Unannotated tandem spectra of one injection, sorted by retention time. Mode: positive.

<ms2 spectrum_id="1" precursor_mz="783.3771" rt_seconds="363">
<mass>483.269 541.320 601.339 661.361 722.375 723.368 779.391 780.512 781.397 783.378</mass>
<int>8 9 11 9 7 11 9 7 54 100</int>
</ms2>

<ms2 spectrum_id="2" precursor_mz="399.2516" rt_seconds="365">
<mass>83.087 101.096 133.100 143.011 199.076 225.089 299.164 300.163 397.288 399.253</mass>
<int>10 32 12 29 47 8 95 18 9 100</int>
</ms2>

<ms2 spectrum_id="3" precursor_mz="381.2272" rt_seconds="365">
<mass>109.099 171.015 231.081 261.183 319.222 321.206 341.206 379.051 379.211 381.227</mass>
<int>4 3 4 8 3 33 5 4 4 100</int>
</ms2>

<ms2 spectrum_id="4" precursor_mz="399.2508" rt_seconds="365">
<mass>83.085 101.096 125.002 199.074 281.130 299.164 300.161 341.282 359.292 399.254</mass>
<int>8 21 11 58 8 100 11 7 10 86</int>
</ms2>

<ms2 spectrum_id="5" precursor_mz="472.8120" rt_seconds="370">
<mass>87.045 89.061 133.087 177.112 183.176 227.202 228.206 464.297</mass>
<int>2 9 10 5 3 100 17 3</int>
</ms2>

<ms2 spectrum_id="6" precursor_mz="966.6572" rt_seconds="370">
<mass>89.061 133.088 177.115 227.202 228.205 949.632 966.657</mass>
<int>9 10 7 100 21 3 63</int>
</ms2>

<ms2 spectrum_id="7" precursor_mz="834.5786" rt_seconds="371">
<mass>89.060 133.087 177.113 227.202 228.206 817.551 818.558 832.547 833.048 834.579</mass>
<int>7 9 3 100 14 7 3 4 3 99</int>
</ms2>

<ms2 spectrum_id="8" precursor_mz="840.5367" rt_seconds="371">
<mass>227.201 228.206 229.207 639.357 836.587 837.500 837.586 838.006 840.538</mass>
<int>8 6 3 3 7 2 3 3 100</int>
</ms2>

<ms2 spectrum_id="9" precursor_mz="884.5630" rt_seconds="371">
<mass>89.060 227.202 228.206 229.207 683.383 880.607 881.545 881.613 884.563</mass>
<int>2 13 9 2 2 10 2 5 100</int>
</ms2>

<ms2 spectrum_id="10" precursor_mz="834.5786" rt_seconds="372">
<mass>89.061 133.087 177.114 227.202 228.205 817.552 818.556 834.578</mass>
<int>6 9 4 100 15 7 2 99</int>
</ms2>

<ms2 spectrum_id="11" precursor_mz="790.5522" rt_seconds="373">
<mass>89.061 133.087 177.113 227.202 228.205 773.526 774.530 790.553</mass>
<int>6 7 3 100 14 5 2 55</int>
</ms2>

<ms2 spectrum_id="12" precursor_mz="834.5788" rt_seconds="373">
<mass>89.060 133.087 177.114 227.202 228.205 817.553 834.578</mass>
<int>8 9 3 100 14 3 44</int>
</ms2>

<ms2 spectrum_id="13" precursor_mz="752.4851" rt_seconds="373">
<mass>133.087 227.203 228.205 229.207 359.296 551.305 748.534 749.536 752.486</mass>
<int>1 5 4 1 2 2 3 2 100</int>
</ms2>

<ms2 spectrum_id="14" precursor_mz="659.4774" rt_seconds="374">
<mass>89.061 133.087 177.113 227.202 228.206 641.447 642.451 659.477</mass>
<int>5 6 3 100 15 16 5 24</int>
</ms2>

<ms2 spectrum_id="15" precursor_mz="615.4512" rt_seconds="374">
<mass>89.060 133.087 177.113 227.202 228.205 597.421 598.425 615.451</mass>
<int>5 5 2 100 15 14 5 16</int>
</ms2>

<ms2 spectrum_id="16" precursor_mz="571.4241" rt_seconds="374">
<mass>89.060 133.087 227.202 228.205 553.395 554.398 571.425</mass>
<int>4 4 100 15 15 6 10</int>
</ms2>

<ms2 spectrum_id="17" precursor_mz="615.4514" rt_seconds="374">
<mass>89.060 133.087 177.114 227.202 228.205 597.422 598.425 615.451</mass>
<int>4 5 3 100 15 17 6 18</int>
</ms2>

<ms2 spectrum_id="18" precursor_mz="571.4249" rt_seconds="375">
<mass>89.060 133.087 227.202 228.205 553.396 554.399 571.425</mass>
<int>4 4 100 14 15 5 9</int>
</ms2>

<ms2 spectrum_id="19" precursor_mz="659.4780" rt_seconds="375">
<mass>89.060 133.087 177.113 227.202 228.205 641.448 642.452 659.478</mass>
<int>5 6 2 100 15 12 4 20</int>
</ms2>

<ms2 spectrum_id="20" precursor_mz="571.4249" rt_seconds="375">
<mass>89.060 133.087 177.113 227.202 228.205 553.396 554.398 571.425</mass>
<int>4 4 3 100 15 21 6 13</int>
</ms2>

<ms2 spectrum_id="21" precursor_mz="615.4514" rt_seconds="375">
<mass>89.061 133.087 177.113 227.202 228.206 597.421 598.425 615.451</mass>
<int>4 5 2 100 15 14 5 15</int>
</ms2>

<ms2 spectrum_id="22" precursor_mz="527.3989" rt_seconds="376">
<mass>89.061 133.087 227.202 228.205 509.370 510.374 527.399</mass>
<int>3 3 100 15 14 4 5</int>
</ms2>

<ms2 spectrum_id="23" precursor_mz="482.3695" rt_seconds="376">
<mass>133.086 227.202 228.206 465.343 466.348 482.370</mass>
<int>2 100 17 15 4 9</int>
</ms2>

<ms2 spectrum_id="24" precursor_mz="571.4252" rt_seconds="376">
<mass>89.060 133.087 177.114 227.202 228.206 553.396 554.398 571.425</mass>
<int>3 4 2 100 15 21 6 13</int>
</ms2>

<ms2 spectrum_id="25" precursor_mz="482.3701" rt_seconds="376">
<mass>89.061 133.087 227.202 228.206 465.344 466.344 482.369</mass>
<int>2 3 100 16 16 4 8</int>
</ms2>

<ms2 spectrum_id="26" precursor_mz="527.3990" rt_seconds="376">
<mass>89.061 133.087 227.202 228.205 509.369 510.373 527.399</mass>
<int>3 3 100 15 15 5 5</int>
</ms2>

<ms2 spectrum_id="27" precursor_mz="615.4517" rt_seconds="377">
<mass>89.061 133.087 227.202 228.205 597.421 598.424 615.452</mass>
<int>4 5 100 16 14 5 16</int>
</ms2>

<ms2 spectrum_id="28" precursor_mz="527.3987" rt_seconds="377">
<mass>89.060 133.087 227.202 228.205 509.370 510.373 527.398</mass>
<int>3 3 100 15 17 5 6</int>
</ms2>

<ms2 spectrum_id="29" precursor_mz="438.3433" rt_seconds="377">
<mass>227.202 228.205 421.317 422.319 438.344</mass>
<int>100 16 13 3 4</int>
</ms2>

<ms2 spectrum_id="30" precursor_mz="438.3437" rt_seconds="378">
<mass>227.202 228.205 421.316 422.321 438.342</mass>
<int>100 14 12 2 3</int>
</ms2>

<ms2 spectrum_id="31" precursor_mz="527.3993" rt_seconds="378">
<mass>89.060 133.086 227.202 228.205 509.369 510.373 527.399</mass>
<int>3 3 100 14 16 5 5</int>
</ms2>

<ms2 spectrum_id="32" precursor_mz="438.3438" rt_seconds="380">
<mass>227.202 228.205 421.317 438.343</mass>
<int>100 13 12 3</int>
</ms2>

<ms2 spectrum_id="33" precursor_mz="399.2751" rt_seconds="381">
<mass>397.272 397.354 399.272</mass>
<int>10 1 100</int>
</ms2>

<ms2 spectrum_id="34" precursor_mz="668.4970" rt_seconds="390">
<mass>89.059 133.087 199.169 323.266 325.275 326.272 607.346 651.465 666.422 668.495</mass>
<int>13 22 11 13 100 24 14 13 13 55</int>
</ms2>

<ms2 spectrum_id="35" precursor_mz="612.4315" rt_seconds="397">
<mass>143.108 171.140 172.144 227.201 241.216 299.267 609.326 609.398 610.402 612.431</mass>
<int>42 100 19 14 9 8 8 19 10 93</int>
</ms2>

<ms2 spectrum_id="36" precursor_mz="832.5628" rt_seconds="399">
<mass>87.045 133.088 177.111 178.169 227.202 228.207 829.483 829.535 830.534 832.562</mass>
<int>16 8 6 4 100 15 8 8 8 63</int>
</ms2>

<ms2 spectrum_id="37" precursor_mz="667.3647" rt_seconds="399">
<mass>89.060 227.204 307.264 325.273 487.312 547.328 607.350 608.347 665.385 667.368</mass>
<int>8 20 15 37 8 12 26 9 18 100</int>
</ms2>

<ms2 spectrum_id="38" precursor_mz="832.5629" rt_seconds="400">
<mass>87.044 89.058 133.089 227.200 228.205 325.277 649.390 683.420 828.500 832.564</mass>
<int>16 6 13 100 25 6 7 7 6 85</int>
</ms2>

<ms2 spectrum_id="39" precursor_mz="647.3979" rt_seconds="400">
<mass>89.063 227.199 228.206 255.234 283.264 325.279 644.410 644.458 645.414 647.399</mass>
<int>3 12 7 4 3 4 7 7 14 100</int>
</ms2>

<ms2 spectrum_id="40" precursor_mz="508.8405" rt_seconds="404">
<mass>89.061 133.088 177.111 211.204 227.202 255.234 256.236 500.325 507.289 508.833</mass>
<int>9 13 5 4 15 100 16 5 7 4</int>
</ms2>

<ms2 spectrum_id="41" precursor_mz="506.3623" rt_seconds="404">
<mass>89.061 133.086 143.106 166.092 177.111 211.208 227.202 255.233 256.235 497.845</mass>
<int>10 7 3 3 4 3 9 100 11 4</int>
</ms2>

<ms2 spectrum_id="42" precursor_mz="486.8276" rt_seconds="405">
<mass>89.060 133.087 177.113 211.207 255.233 256.236 478.315 485.261 485.311 486.835</mass>
<int>6 8 3 5 100 12 6 3 8 3</int>
</ms2>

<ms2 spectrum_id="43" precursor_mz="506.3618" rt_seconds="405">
<mass>89.060 133.085 166.093 211.208 221.139 227.201 255.233 256.237 500.337 500.820</mass>
<int>6 8 3 3 4 21 100 18 3 2</int>
</ms2>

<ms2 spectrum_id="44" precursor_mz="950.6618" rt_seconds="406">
<mass>89.060 133.087 177.113 255.233 256.237 257.242 950.661</mass>
<int>5 9 3 100 17 3 41</int>
</ms2>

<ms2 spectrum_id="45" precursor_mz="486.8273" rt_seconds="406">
<mass>89.060 133.087 177.112 211.207 255.233 256.237 478.315 485.304</mass>
<int>7 8 5 9 100 15 2 4</int>
</ms2>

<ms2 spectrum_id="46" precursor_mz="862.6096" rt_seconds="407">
<mass>89.060 133.087 177.114 255.233 256.237 257.239 845.578 862.610</mass>
<int>7 7 3 100 19 2 3 56</int>
</ms2>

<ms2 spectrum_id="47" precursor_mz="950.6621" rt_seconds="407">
<mass>89.060 133.088 177.115 255.233 256.236 950.661</mass>
<int>8 11 2 100 17 36</int>
</ms2>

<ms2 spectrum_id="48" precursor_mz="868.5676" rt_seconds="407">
<mass>89.061 133.087 255.233 256.236 257.239 639.358 864.617 865.626 868.570</mass>
<int>1 1 12 8 3 2 8 3 100</int>
</ms2>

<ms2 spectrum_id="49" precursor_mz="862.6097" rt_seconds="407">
<mass>89.060 133.087 177.113 255.233 256.237 845.584 846.585 862.609</mass>
<int>5 8 4 100 15 5 3 90</int>
</ms2>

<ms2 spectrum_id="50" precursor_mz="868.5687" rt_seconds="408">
<mass>255.232 256.237 257.239 639.355 864.615 865.616 868.569</mass>
<int>8 8 3 1 8 4 100</int>
</ms2>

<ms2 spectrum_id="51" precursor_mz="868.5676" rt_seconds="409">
<mass>89.061 133.088 255.233 256.236 257.237 639.353 864.622 865.619 868.570</mass>
<int>1 2 11 6 2 2 8 4 100</int>
</ms2>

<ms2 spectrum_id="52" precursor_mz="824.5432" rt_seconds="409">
<mass>255.234 256.235 257.240 595.329 820.590 821.588 824.542</mass>
<int>8 6 3 2 6 4 100</int>
</ms2>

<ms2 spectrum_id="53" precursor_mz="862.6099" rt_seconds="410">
<mass>89.060 133.087 177.113 255.233 256.237 257.240 845.584 862.609</mass>
<int>7 9 3 100 17 2 3 72</int>
</ms2>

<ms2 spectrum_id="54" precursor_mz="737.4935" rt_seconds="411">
<mass>735.487 737.493</mass>
<int>100 10</int>
</ms2>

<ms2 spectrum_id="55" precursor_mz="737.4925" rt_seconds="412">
<mass>735.487 737.494</mass>
<int>100 11</int>
</ms2>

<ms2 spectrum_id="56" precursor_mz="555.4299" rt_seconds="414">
<mass>89.060 133.087 255.233 256.237 257.239 537.401 538.403 555.428</mass>
<int>2 3 100 19 3 16 5 7</int>
</ms2>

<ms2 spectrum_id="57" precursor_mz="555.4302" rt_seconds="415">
<mass>89.060 133.087 255.233 256.237 537.401 538.404 555.430</mass>
<int>3 3 100 17 17 6 7</int>
</ms2>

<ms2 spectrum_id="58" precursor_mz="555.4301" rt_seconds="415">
<mass>89.060 133.087 255.233 256.237 537.400 538.404 555.430</mass>
<int>2 3 100 18 21 7 10</int>
</ms2>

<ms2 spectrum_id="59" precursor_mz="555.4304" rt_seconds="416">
<mass>89.060 133.087 255.233 256.237 537.401 538.404 555.431</mass>
<int>2 3 100 17 18 5 7</int>
</ms2>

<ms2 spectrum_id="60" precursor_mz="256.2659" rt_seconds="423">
<mass>83.086 85.102 88.077 102.094 116.106 130.122 136.093 155.979 239.166 256.264</mass>
<int>1 2 3 3 2 1 1 1 2 100</int>
</ms2>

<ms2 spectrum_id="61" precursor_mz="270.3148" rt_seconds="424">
<mass>85.100 135.097 251.165 251.250 268.273</mass>
<int>100 94 40 58 43</int>
</ms2>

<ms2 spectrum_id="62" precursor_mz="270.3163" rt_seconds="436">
<mass>97.101 143.087 149.112 175.129 211.208 228.240 229.237 240.155 252.236 270.317</mass>
<int>4 5 5 4 4 8 5 4 5 100</int>
</ms2>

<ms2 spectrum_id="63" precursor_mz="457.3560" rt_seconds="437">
<mass>121.101 133.104 153.017 157.091 202.109 244.217 307.258 308.272 335.300 457.350</mass>
<int>4 3 4 4 4 3 5 4 4 100</int>
</ms2>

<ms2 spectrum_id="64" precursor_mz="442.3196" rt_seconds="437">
<mass>121.106 123.118 133.085 175.138 227.205 261.271 322.290 398.050 426.294 442.323</mass>
<int>30 77 34 28 30 31 27 31 31 100</int>
</ms2>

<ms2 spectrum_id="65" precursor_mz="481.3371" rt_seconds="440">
<mass>85.101 89.060 131.073 133.087 177.112 199.124 239.236 283.265 284.266 479.333</mass>
<int>3 13 3 20 10 2 3 100 19 4</int>
</ms2>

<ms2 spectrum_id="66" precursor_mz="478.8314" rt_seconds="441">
<mass>87.045 89.060 133.086 175.097 177.111 239.235 243.154 283.264 284.266 478.828</mass>
<int>3 11 19 3 8 6 2 100 20 3</int>
</ms2>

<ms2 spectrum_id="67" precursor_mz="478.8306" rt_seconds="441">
<mass>87.044 89.061 109.103 133.087 177.115 199.130 239.236 283.265 284.266 471.321</mass>
<int>2 14 3 13 3 4 4 100 16 2</int>
</ms2>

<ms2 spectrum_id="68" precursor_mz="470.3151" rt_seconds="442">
<mass>81.068 83.086 89.061 133.087 134.089 177.112 265.169 283.265 284.267 285.268</mass>
<int>4 4 6 8 4 7 4 100 23 6</int>
</ms2>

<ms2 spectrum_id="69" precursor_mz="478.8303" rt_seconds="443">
<mass>89.061 107.073 133.087 177.113 239.238 254.146 255.229 283.265 284.269 470.317</mass>
<int>8 3 10 7 7 3 4 100 15 3</int>
</ms2>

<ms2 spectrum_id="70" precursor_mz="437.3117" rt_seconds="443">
<mass>85.102 89.061 95.089 98.987 116.996 133.085 177.114 239.240 283.264 284.265</mass>
<int>5 24 5 11 5 15 16 11 100 11</int>
</ms2>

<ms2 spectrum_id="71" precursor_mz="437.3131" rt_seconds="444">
<mass>89.061 98.987 133.091 177.114 221.139 239.235 283.265 284.137 284.266 434.768</mass>
<int>12 7 9 9 4 8 100 4 11 15</int>
</ms2>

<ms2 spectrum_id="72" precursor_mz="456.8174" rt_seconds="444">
<mass>89.061 133.085 155.101 171.143 173.138 283.264 284.272 327.200 329.189 448.799</mass>
<int>28 10 6 5 5 100 21 4 4 4</int>
</ms2>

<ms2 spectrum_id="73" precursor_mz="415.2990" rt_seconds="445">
<mass>85.101 87.045 89.061 133.087 177.115 240.238 283.265 284.267 412.759 413.318</mass>
<int>9 12 41 58 33 16 100 25 11 13</int>
</ms2>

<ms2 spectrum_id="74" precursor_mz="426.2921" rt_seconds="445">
<mass>109.102 165.093 205.199 239.234 241.183 281.252 283.266 284.272 289.224 319.311</mass>
<int>14 9 8 17 9 10 100 10 10 9</int>
</ms2>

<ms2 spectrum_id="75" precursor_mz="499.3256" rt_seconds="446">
<mass>77.968 143.109 144.079 199.170 227.204 283.266 284.268 381.303 497.348 499.325</mass>
<int>4 8 7 5 5 16 8 4 10 100</int>
</ms2>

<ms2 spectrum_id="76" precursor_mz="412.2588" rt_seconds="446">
<mass>85.101 119.002 133.089 204.149 251.083 277.108 283.266 347.166 366.155 412.263</mass>
<int>11 11 11 11 17 11 61 10 11 100</int>
</ms2>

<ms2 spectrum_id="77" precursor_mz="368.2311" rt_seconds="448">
<mass>113.058 119.074 139.050 147.114 161.137 174.071 290.262 304.128 321.123 368.234</mass>
<int>7 9 7 9 7 7 7 8 13 100</int>
</ms2>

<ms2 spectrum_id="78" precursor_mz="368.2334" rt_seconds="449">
<mass>132.104 145.019 174.076 196.086 240.124 246.169 268.277 283.268 350.320 368.234</mass>
<int>12 18 20 36 10 22 10 16 11 100</int>
</ms2>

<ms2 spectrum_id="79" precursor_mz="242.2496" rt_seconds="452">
<mass>83.085 85.102 140.896 144.068 184.112 242.251</mass>
<int>12 11 12 9 8 100</int>
</ms2>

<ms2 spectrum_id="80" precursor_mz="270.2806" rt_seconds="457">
<mass>85.103 99.115 130.879 141.065 152.078 172.093 175.090 256.953 267.239 270.281</mass>
<int>3 1 1 1 1 1 1 1 1 100</int>
</ms2>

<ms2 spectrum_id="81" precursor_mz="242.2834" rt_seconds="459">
<mass>113.131 242.287</mass>
<int>3 100</int>
</ms2>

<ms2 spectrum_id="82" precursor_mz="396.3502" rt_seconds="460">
<mass>86.096 87.095 132.104 166.072 229.071 351.348 365.842 377.323 394.225 396.346</mass>
<int>20 9 100 8 10 10 10 9 10 36</int>
</ms2>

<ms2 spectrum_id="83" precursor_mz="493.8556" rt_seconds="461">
<mass>121.093 133.086 146.099 255.231 276.154 283.267 284.263 477.375 478.383 485.337</mass>
<int>8 25 7 11 8 100 14 16 8 9</int>
</ms2>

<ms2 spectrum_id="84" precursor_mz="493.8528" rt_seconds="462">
<mass>89.061 117.090 133.087 166.085 255.229 276.161 283.232 283.267 395.290 477.379</mass>
<int>81 39 17 37 19 15 15 100 16 23</int>
</ms2>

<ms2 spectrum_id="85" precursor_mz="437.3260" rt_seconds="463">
<mass>98.985 116.996 122.091 125.097 159.122 160.077 208.953 260.860 426.169 437.326</mass>
<int>44 5 3 4 3 4 4 3 4 100</int>
</ms2>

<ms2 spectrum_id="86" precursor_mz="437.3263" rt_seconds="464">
<mass>95.085 98.985 116.995 119.087 203.144 248.900 376.245 435.251 435.324 437.324</mass>
<int>2 33 6 1 1 1 1 1 5 100</int>
</ms2>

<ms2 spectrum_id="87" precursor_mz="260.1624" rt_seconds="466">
<mass>104.992 147.067 175.042 175.066 203.035 230.205 231.032 231.256 258.276 260.166</mass>
<int>10 6 5 10 6 10 8 5 6 100</int>
</ms2>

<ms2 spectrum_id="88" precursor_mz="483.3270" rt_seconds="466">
<mass>133.088 177.117 313.277 361.316 480.548 481.264 481.352 483.330</mass>
<int>2 2 2 2 2 6 100 14</int>
</ms2>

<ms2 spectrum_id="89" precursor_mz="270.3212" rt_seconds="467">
<mass>111.116 136.063 174.065 178.152 270.319</mass>
<int>4 4 4 2 100</int>
</ms2>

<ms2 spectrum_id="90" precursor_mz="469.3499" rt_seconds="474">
<mass>79.054 87.047 171.141 200.174 289.285 311.291 467.265 467.356 467.537 469.352</mass>
<int>6 6 10 6 7 6 6 6 9 100</int>
</ms2>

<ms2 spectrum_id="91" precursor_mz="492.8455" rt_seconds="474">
<mass>89.062 124.081 133.086 171.137 177.109 221.140 227.201 267.272 311.295 312.299</mass>
<int>17 4 12 6 7 5 4 3 100 21</int>
</ms2>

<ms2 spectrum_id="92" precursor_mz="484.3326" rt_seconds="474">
<mass>111.118 113.136 133.086 171.137 177.114 227.198 267.265 311.294 312.298 481.342</mass>
<int>6 5 15 9 12 5 7 100 25 6</int>
</ms2>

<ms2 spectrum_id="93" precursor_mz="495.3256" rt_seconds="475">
<mass>87.045 89.060 95.085 133.087 177.112 221.139 311.296 312.300 313.302 495.324</mass>
<int>4 15 2 15 10 5 82 22 3 100</int>
</ms2>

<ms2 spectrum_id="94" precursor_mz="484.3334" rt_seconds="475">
<mass>89.062 97.101 133.089 144.078 177.111 267.270 311.295 312.304 313.307 377.218</mass>
<int>8 5 8 3 4 3 100 15 6 4</int>
</ms2>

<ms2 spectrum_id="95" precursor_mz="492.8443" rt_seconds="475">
<mass>89.061 117.093 133.087 166.095 177.114 267.273 311.295 312.300 313.301 481.265</mass>
<int>22 3 15 4 17 7 100 18 6 4</int>
</ms2>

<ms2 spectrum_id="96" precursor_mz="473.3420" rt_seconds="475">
<mass>85.102 89.060 133.087 177.113 221.141 227.201 267.270 311.295 312.300 313.302</mass>
<int>4 20 17 17 4 5 4 100 21 5</int>
</ms2>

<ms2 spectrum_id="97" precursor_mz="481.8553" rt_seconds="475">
<mass>85.103 89.058 97.098 133.086 177.114 227.202 267.269 311.295 312.303 463.410</mass>
<int>6 20 5 11 12 12 10 100 20 11</int>
</ms2>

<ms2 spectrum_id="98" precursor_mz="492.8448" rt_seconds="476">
<mass>89.060 95.089 133.085 177.113 221.133 227.204 267.271 311.296 312.299 313.299</mass>
<int>14 4 15 11 4 3 6 100 26 3</int>
</ms2>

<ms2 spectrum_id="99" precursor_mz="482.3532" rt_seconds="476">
<mass>89.060 97.100 133.086 177.113 227.200 267.266 311.295 312.301 463.401 480.293</mass>
<int>10 4 6 11 5 8 100 15 13 8</int>
</ms2>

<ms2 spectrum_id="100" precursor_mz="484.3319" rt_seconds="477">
<mass>89.060 109.103 123.117 133.089 166.092 177.114 188.105 267.268 311.296 312.297</mass>
<int>8 4 4 7 6 4 5 4 100 15</int>
</ms2>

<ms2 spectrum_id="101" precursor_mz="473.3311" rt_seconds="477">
<mass>87.046 89.060 133.088 177.114 227.201 267.269 311.254 311.296 312.297 471.331</mass>
<int>6 29 20 23 5 6 5 100 28 5</int>
</ms2>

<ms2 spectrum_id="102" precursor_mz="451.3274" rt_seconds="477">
<mass>89.060 98.984 109.102 133.088 168.111 171.137 221.139 311.293 312.298 313.305</mass>
<int>32 8 6 14 8 9 9 100 30 6</int>
</ms2>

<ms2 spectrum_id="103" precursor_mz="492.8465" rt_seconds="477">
<mass>81.070 133.085 168.189 177.113 267.277 300.681 311.298 312.294 484.332 485.317</mass>
<int>5 16 5 7 6 5 100 15 6 4</int>
</ms2>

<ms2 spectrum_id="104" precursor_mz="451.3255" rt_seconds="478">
<mass>89.061 95.090 133.087 171.140 177.112 178.118 311.297 312.297 448.289 448.793</mass>
<int>32 5 19 15 27 6 100 22 6 6</int>
</ms2>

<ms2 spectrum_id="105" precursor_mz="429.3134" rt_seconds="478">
<mass>89.060 95.088 133.086 155.023 171.140 178.114 310.190 311.298 312.297 427.294</mass>
<int>14 9 29 6 10 9 6 100 15 8</int>
</ms2>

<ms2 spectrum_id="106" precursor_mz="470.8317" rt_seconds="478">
<mass>89.059 111.121 133.084 161.032 174.023 174.075 177.114 311.295 312.299 468.312</mass>
<int>7 5 8 5 7 5 9 100 5 5</int>
</ms2>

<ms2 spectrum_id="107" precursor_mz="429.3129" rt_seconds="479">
<mass>85.101 89.061 95.086 133.087 171.141 177.110 178.194 311.296 312.299 427.289</mass>
<int>9 52 12 31 16 23 10 100 28 29</int>
</ms2>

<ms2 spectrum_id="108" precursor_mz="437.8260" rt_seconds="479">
<mass>95.088 98.984 100.991 116.996 144.079 311.294 312.298 419.375 423.217 436.271</mass>
<int>7 100 8 21 8 19 7 12 8 9</int>
</ms2>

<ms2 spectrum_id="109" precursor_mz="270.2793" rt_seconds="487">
<mass>83.084 84.082 85.104 225.223 252.272 259.953 270.281</mass>
<int>3 3 7 3 2 3 100</int>
</ms2>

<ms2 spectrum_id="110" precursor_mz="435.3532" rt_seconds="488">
<mass>98.985 116.991 180.985 212.223 229.002 267.092 284.248 311.308 421.345 433.297</mass>
<int>100 14 7 7 8 10 10 10 7 7</int>
</ms2>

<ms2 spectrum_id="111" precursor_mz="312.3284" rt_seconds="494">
<mass>85.102 121.027 136.121 139.146 152.074 238.229 268.301 270.276 310.153 312.327</mass>
<int>4 5 3 4 4 3 3 7 3 100</int>
</ms2>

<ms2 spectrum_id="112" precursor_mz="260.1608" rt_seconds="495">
<mass>155.958 175.060 177.104 189.081 194.939 219.046 219.136 230.906 242.883 258.283</mass>
<int>27 100 23 35 25 27 28 25 35 18</int>
</ms2>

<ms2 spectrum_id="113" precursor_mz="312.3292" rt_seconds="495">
<mass>83.089 95.089 98.875 106.885 165.165 229.164 239.145 264.256 297.245 312.328</mass>
<int>2 2 2 2 3 2 2 3 2 100</int>
</ms2>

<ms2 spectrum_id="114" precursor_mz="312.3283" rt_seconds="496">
<mass>157.060 187.076 262.874 270.283 271.250 293.292 310.157 310.339 310.734 312.329</mass>
<int>4 4 3 7 5 4 3 3 4 100</int>
</ms2>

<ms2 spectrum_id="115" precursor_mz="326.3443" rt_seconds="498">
<mass>128.109 158.082 199.972 211.107 282.274 284.293 291.161 303.292 324.318 326.342</mass>
<int>8 8 10 7 10 8 10 8 10 100</int>
</ms2>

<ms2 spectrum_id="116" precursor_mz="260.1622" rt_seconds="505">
<mass>146.062 161.046 175.062 176.074 188.070 189.058 204.888 241.859 258.289</mass>
<int>30 30 100 41 44 46 32 28 35</int>
</ms2>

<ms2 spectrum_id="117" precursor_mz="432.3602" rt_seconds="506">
<mass>98.984 137.061 164.086 191.106 210.995 213.011 214.985 281.109 414.349 432.356</mass>
<int>100 17 13 31 15 15 12 14 11 37</int>
</ms2>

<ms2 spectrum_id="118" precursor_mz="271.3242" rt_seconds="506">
<mass>85.101 138.089 203.033 230.118 255.194 265.052 267.898 271.321</mass>
<int>24 12 9 6 7 13 11 100</int>
</ms2>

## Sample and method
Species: Homo sapiens
Mass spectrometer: maXis
Study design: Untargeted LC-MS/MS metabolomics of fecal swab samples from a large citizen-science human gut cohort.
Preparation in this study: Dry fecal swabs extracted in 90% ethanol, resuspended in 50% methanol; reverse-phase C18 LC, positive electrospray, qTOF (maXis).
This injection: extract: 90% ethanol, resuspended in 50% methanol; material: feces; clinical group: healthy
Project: AmericanGut3K dataset
Tags: Fecal
